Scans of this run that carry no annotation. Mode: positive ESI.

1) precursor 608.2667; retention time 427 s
371.9598 12
428.1108 100
429.0791 34
444.0833 9
445.0485 8
472.0338 25
512.1985 13
571.1547 8
572.0648 11
573.0730 10
589.1097 17
590.1325 30
591.2263 24
599.1729 8

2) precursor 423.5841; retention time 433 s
205.0310 52
237.1316 11
263.0920 15
281.1922 11
283.0571 13
335.1093 10
349.2673 12
363.2302 12
377.2083 15
387.2907 25
404.2526 15
405.2027 100
406.2189 38
407.2783 31

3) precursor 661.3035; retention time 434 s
287.0212 16
315.0413 19
353.2277 16
523.2461 82
524.2887 32
525.2421 100
526.2518 45
587.0120 22
641.2685 26
642.2061 19
643.2434 31
644.1766 15
645.0123 15
659.2006 26

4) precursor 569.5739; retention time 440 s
353.1828 14
354.1797 2
509.2601 100
510.2382 31
511.2527 9

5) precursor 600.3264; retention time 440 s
241.0309 5
271.0486 5
292.0542 5
305.0367 7
350.0896 10
352.0959 50
353.0773 11
368.0520 100
369.0743 27
411.1143 7
436.0854 84
437.0961 24
532.0588 14
540.0744 6

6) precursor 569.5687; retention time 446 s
348.1201 4
353.1921 14
354.1780 3
355.1527 2
439.2321 1
491.2639 1
508.2981 1
509.2406 100
510.2522 33
511.2746 4

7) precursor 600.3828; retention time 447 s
241.0346 9
352.1152 73
353.1190 11
368.0381 100
368.9854 10
378.0408 18
436.0715 85
437.1478 19
504.0782 9
532.0267 18
581.1532 14
582.0704 14
582.9830 9
583.2441 8

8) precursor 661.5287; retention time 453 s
353.1993 18
354.2333 3
507.3020 2
509.2108 4
510.3042 1
523.2657 2
524.2662 4
525.2526 100
526.2242 27
527.2383 4
551.3254 2
643.1359 1
643.3657 2
644.2100 2

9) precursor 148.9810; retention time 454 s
104.9907 51
119.0526 27
121.9270 33
129.0186 100
129.9905 43
130.9862 18

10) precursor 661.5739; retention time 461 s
353.1456 8
509.2318 15
524.2128 8
525.2478 37
526.2139 11
527.1624 6
607.2893 6
626.2841 4
642.0096 5
642.2490 8
642.9769 100
643.5181 5
643.9904 50
645.1078 15

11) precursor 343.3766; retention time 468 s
139.1466 3
149.8967 3
181.1122 3
240.2258 100
241.2168 13
244.9309 5
282.2093 5
290.2054 3
296.1008 3
308.2093 3
311.0536 4
324.3155 4
325.1359 15
332.9734 5

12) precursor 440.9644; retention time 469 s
255.1658 7
281.1472 12
284.1917 8
285.1729 9
299.1282 12
337.1289 7
396.2337 8
403.2545 15
405.2532 28
406.2488 9
421.2332 100
422.2887 32
423.2403 79
424.2660 19

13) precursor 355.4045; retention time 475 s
137.1462 1
140.1240 14
155.1433 4
158.1246 8
159.1444 2
183.0854 6
201.1100 55
202.1298 6
203.0525 1
294.6823 1
295.1806 100
296.1966 20
297.1978 1
337.3261 1

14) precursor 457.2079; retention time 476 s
165.0825 13
298.1683 26
299.0996 12
343.1646 21
374.0248 19
403.2089 45
419.1864 22
420.2936 14
421.2745 72
422.2438 28
437.1835 71
438.2350 45
439.1800 100
440.1760 29

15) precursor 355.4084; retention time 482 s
140.0241 8
151.0871 18
155.1685 8
158.0974 16
169.1117 77
170.1328 6
182.9677 7
186.1799 12
201.0407 46
267.0595 6
295.1991 100
296.1970 12
336.1846 9
337.1588 16

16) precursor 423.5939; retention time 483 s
223.0168 35
277.0765 20
295.0674 86
296.1048 14
307.0967 14
351.1093 59
369.1242 100
377.1929 16
387.2401 13
401.0540 17
403.1441 28
405.2609 61
406.1799 21
407.2148 31

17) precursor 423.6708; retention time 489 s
295.1443 24
351.1309 21
361.1432 12
363.2325 13
364.1735 14
369.1796 13
371.2370 12
379.1200 13
389.2420 14
395.3057 14
404.1537 13
405.2844 100
406.2086 37
407.2655 66

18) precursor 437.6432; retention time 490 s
203.1824 18
258.0692 18
283.1746 21
291.0861 16
293.1883 18
297.0909 16
303.0942 43
327.1608 19
341.1021 18
403.1882 51
418.0906 33
419.2370 100
420.1671 47
421.2372 98

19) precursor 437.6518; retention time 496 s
263.0827 20
265.1519 16
279.1047 30
281.0811 19
283.1503 22
297.1292 16
333.1459 17
393.2305 18
403.1829 23
418.1956 43
419.2372 89
420.2234 60
421.2224 100
436.0568 40

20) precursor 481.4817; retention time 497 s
169.0916 42
233.1688 9
244.1318 8
265.1099 27
317.1099 8
375.2378 15
405.2419 32
423.2572 16
435.1618 11
447.2594 18
462.1798 14
463.2007 35
464.2205 21
465.2637 100

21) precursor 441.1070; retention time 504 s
283.0729 12
295.2171 9
297.1188 12
299.1669 10
307.1605 13
366.0890 11
393.3177 10
403.2821 16
404.2434 8
405.2574 35
421.2589 83
422.1636 39
423.2284 100
424.3069 20

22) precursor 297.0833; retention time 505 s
109.1459 7
121.0835 11
133.1105 13
135.1245 9
139.1064 11
181.1183 7
221.0530 22
245.2033 17
261.1683 23
263.2470 31
277.1777 100
278.2042 23
279.1865 75
281.1754 12

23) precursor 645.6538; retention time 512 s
353.1533 13
354.1660 3
509.2452 100
510.2502 30
511.2655 6

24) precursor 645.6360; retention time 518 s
353.1516 11
354.1439 2
507.3561 2
508.2401 3
509.2526 100
510.2427 27
511.2512 7
545.3658 2
626.1170 3
627.1044 3
628.0088 2
629.1935 2
636.6277 1
637.2681 2

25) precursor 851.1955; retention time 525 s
437.1603 100
497.2731 5
498.2896 3
503.1466 2
525.2731 8
527.3304 3
676.1181 3
693.3361 2
707.4942 2
735.3820 20
736.3909 10
737.4258 13
832.1100 4
833.0991 2

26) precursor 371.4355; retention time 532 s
120.8976 6
173.0192 6
188.9772 5
199.9352 5
261.0753 15
268.2174 100
269.2726 14
334.1304 7
347.7115 6
351.1837 10
352.1547 15
352.3806 9
353.1575 26
355.0987 15

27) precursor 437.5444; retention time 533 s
259.0784 7
303.0571 100
304.0848 25
307.0788 5
347.0283 6
349.1359 8
373.0779 5
377.2372 12
400.2420 6
418.1253 7
419.1022 11
419.3038 13
420.2523 7
421.2119 17

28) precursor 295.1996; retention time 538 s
105.0651 3
137.1224 13
161.1799 5
179.0938 4
193.1382 24
231.2082 4
249.1701 43
250.1647 8
259.2086 4
275.1689 2
276.2595 12
277.1981 100
278.2215 17
279.1920 7

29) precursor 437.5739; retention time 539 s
158.9904 7
269.2023 10
295.1493 7
303.0727 100
304.0408 16
325.1846 8
364.1736 12
377.1402 12
401.2104 7
418.3495 11
419.2177 64
420.1964 26
421.2004 41
427.0413 7

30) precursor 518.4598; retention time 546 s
184.0236 29
184.9066 2
318.3552 1
351.0756 1
418.1656 3
457.1935 2
471.0451 1
488.0852 2
498.9339 2
499.3222 2
500.2471 100
501.2491 26
502.2253 6
509.4906 2

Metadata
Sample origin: Fungi
Acquired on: amaZon X
Preparation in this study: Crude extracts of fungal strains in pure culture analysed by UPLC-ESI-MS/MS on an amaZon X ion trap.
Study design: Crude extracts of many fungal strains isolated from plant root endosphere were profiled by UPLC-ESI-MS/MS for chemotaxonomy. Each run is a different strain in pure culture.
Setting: root endosphere isolate
Method: UPLC-ESI-MS/MS, amaZon X
Material: crude extract of pure fungal culture
Dataset: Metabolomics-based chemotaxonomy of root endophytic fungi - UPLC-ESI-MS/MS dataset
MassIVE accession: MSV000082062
